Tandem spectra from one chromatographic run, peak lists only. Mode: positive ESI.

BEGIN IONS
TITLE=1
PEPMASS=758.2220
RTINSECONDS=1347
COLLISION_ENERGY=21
758.2215 100
299.0612 35
415.0356 16
281.0503 14
355.0697 14
429.0898 14
359.0276 13
503.1082 9
221.0843 7
341.0179 7
149.0451 7
184.0737 5
239.0945 4
167.0555 3
225.0428 3
344.9780 3
282.0259 3
285.0472 2
215.9689 2
389.4302 2
331.0099 2
542.6813 2
370.3032 2
END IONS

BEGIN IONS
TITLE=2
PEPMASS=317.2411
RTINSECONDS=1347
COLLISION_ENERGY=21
102.1278 100
180.8947 31
212.8746 24
230.9718 23
112.0299 22
120.0032 21
179.9411 21
56.0406 21
END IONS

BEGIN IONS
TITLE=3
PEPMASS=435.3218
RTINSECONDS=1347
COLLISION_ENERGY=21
382.1562 100
288.2188 99
302.6825 93
182.1158 88
88.0272 87
239.2545 86
165.0444 81
212.1619 80
END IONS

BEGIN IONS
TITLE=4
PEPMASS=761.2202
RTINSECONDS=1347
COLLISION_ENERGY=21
184.0733 100
761.2205 75
203.0849 34
299.0612 12
301.0593 10
358.0701 7
661.0796 7
689.0255 7
187.2368 7
492.9783 7
643.1732 6
136.1042 6
102.0369 6
END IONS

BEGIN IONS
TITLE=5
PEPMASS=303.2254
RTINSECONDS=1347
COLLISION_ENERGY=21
102.1276 100
158.4499 19
170.8849 18
128.5608 18
50.2234 18
52.1052 18
58.6247 18
67.0185 17
END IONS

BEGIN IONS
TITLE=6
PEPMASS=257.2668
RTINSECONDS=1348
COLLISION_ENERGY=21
257.2668 100
203.0856 12
195.0125 8
196.0052 6
165.9905 3
50.9680 2
208.7856 2
124.0784 2
END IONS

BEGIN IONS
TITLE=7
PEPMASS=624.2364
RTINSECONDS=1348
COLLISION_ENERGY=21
624.2350 100
221.0843 54
369.1219 41
239.0946 41
66.9149 36
245.8503 36
439.4781 35
133.0691 34
377.8643 33
439.7726 33
205.0387 31
END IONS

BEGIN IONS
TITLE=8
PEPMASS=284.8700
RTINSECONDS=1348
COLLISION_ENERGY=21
164.9205 100
203.0851 42
284.8695 26
80.9480 10
243.1073 9
204.8729 7
80.0507 7
181.0452 7
END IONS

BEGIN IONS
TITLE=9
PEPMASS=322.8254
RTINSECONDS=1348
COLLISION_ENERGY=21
322.8257 100
180.8947 76
103.0311 29
286.3519 23
END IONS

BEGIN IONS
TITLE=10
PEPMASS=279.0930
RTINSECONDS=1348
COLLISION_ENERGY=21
149.0233 100
279.0927 31
167.0338 30
57.0700 9
223.0762 4
251.0702 4
165.1497 3
END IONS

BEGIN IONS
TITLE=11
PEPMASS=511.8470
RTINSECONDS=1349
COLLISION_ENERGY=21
203.0851 100
327.2011 20
453.3455 20
406.8066 19
119.9499 19
103.0907 19
137.8782 18
65.9433 17
315.9099 16
END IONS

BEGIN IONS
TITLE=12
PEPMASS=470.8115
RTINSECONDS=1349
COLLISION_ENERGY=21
313.7913 100
67.0032 98
466.7564 98
111.0385 94
167.1416 91
231.1897 91
92.0487 83
144.8619 83
END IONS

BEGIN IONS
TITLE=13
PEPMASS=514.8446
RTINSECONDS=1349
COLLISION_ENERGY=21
184.0639 100
253.2038 93
229.0714 93
230.8481 92
197.9650 88
85.0526 86
END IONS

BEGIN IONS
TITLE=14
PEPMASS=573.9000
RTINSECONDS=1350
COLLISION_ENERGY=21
203.0850 100
373.1842 25
117.9259 22
376.8958 20
116.9016 20
78.0798 20
END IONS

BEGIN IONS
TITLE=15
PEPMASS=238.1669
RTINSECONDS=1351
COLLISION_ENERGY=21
238.1673 100
132.0889 24
131.0857 23
174.1120 7
105.9092 7
118.8458 6
END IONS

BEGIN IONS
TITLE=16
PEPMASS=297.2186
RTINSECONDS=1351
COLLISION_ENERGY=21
297.2192 100
208.1891 34
125.1074 23
62.9130 12
68.9183 11
111.8916 11
206.8893 11
END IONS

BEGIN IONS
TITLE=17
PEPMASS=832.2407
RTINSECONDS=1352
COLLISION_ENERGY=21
832.2410 100
355.0699 59
202.0778 34
299.0620 14
281.0513 13
415.0372 11
149.0452 9
225.0428 9
221.0849 8
529.2977 5
89.8894 5
END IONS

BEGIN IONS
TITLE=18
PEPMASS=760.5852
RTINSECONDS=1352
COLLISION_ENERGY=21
184.0733 100
760.5845 59
202.0779 41
299.0616 22
361.0252 20
281.0511 18
357.0676 16
359.0290 16
301.0582 14
300.0632 14
221.0844 13
415.0363 13
417.0375 13
431.0889 12
416.0382 11
505.1068 11
429.0894 8
504.1057 8
532.0757 7
239.0437 6
544.9423 6
END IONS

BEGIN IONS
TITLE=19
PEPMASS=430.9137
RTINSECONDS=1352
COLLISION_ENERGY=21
202.0778 100
158.9639 47
98.9841 21
268.7890 13
116.0960 13
END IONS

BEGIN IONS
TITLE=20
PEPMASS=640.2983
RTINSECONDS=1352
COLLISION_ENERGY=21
202.0780 100
150.0017 23
134.9487 22
288.0731 22
321.7264 21
239.8706 21
END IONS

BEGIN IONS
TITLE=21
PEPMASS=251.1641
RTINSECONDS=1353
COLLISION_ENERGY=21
251.1636 100
202.0775 98
75.9528 12
59.0087 12
192.1980 11
198.0371 11
190.7916 10
END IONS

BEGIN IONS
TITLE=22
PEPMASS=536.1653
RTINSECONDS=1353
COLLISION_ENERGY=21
202.0777 100
299.0615 32
536.1667 31
415.0355 21
146.0082 16
386.9924 15
160.8444 14
END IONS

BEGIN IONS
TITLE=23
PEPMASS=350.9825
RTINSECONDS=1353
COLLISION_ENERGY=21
202.0780 100
350.9832 44
309.9438 42
291.9325 21
203.0830 15
261.2196 15
203.1706 15
182.9328 15
57.8997 14
182.9449 13
65.9839 13
END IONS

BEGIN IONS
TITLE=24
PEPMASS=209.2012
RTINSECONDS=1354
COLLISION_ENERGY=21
209.2011 100
202.0780 4
149.0232 2
103.9683 1
117.9547 1
48.9902 1
END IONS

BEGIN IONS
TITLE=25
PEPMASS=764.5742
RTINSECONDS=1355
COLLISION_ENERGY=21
102.1277 100
764.5732 20
394.0540 18
164.0821 17
300.1868 16
231.0359 16
END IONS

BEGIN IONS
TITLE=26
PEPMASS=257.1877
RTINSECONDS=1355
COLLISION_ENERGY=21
257.1876 100
195.0130 7
220.8077 4
132.0531 4
194.0093 4
79.0992 4
END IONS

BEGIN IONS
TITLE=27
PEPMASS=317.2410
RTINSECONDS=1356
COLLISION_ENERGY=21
102.1278 100
119.0185 21
103.9753 20
97.9175 18
62.9920 18
93.9680 18
67.0552 17
END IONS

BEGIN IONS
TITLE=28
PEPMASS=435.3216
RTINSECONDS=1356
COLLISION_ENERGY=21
97.9081 100
54.0409 98
172.1263 98
275.2631 94
317.9521 87
100.9796 80
END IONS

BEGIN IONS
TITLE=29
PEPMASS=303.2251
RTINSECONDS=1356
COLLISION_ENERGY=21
102.1276 100
253.1332 17
235.7867 16
133.9360 15
101.0735 14
51.8940 13
END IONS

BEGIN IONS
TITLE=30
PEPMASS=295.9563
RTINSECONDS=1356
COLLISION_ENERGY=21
207.1857 100
125.1073 53
90.9766 20
295.9556 11
154.1297 6
193.2456 6
END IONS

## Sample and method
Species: Homo sapiens; human cytomegalovirus
Acquired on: Thermo Orbitrap Exploris 240
Sample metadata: time: 72 hours post infection; material: cultured primary fibroblast cells; method: positive mode, reversed phase C18; treatment: HCMV infection with vehicle (water); strain: primary human foreskin fibroblasts (HFF); chromatography: Reversed phase; Phenomenex Kinetex C18 (100 x 2.1mm,2.6um)
Project: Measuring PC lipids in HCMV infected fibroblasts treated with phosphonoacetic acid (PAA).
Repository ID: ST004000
